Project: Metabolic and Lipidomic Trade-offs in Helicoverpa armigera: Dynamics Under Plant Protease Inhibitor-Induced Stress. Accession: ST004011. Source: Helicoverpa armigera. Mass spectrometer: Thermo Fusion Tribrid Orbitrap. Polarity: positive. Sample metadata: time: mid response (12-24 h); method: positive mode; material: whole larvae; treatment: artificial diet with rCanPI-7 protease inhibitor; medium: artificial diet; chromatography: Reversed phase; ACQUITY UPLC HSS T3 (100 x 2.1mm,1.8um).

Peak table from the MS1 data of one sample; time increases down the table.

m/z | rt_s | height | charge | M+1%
578.551 | 729 | 9.0e5 | 1 | 45
560.540 | 729 | 5.5e5 | - | -
756.635 | 729 | 5.0e5 | 1 | 58
564.507 | 729 | 4.6e5 | - | -
920.756 | 729 | 4.5e5 | - | -
946.771 | 729 | 4.2e5 | 1 | 74
487.414 | 729 | 3.1e5 | - | -
582.583 | 729 | 2.8e5 | - | -
662.572 | 731 | 1.0e6 | 1 | 36
640.624 | 731 | 1.0e6 | 1 | 38
774.645 | 731 | 8.5e5 | - | -
834.598 | 731 | 7.6e5 | - | -
718.595 | 731 | 6.6e5 | - | -
514.425 | 731 | 6.5e5 | - | -
1182.043 | 731 | 6.2e5 | - | -
830.638 | 731 | 6.0e5 | 1 | 53
538.520 | 731 | 4.6e5 | - | -
780.592 | 731 | 3.9e5 | - | -
825.560 | 731 | 3.8e5 | - | -
658.489 | 731 | 3.6e5 | - | -
948.786 | 731 | 3.4e5 | - | -
598.540 | 732 | 5.7e5 | 1 | 30
794.567 | 732 | 5.1e5 | - | -
776.558 | 732 | 4.9e5 | - | -
795.572 | 732 | 4.7e5 | - | -
1181.039 | 732 | 4.6e5 | - | -
707.491 | 732 | 2.3e5 | - | -
630.544 | 732 | 1.9e5 | - | -
740.522 | 732 | 1.7e5 | - | -
780.633 | 734 | 8.6e5 | 1 | 43
277.216 | 734 | 1.5e5 | - | -
764.557 | 736 | 2.4e5 | - | -
758.596 | 737 | 7.0e5 | - | -
755.604 | 737 | 6.5e5 | - | -
870.661 | 737 | 3.6e5 | 1 | 46
778.642 | 737 | 3.2e5 | - | -
765.642 | 737 | 2.4e5 | - | -
280.235 | 737 | 2.3e5 | - | -
630.515 | 737 | 1.7e5 | - | -
796.583 | 739 | 1.1e6 | - | -
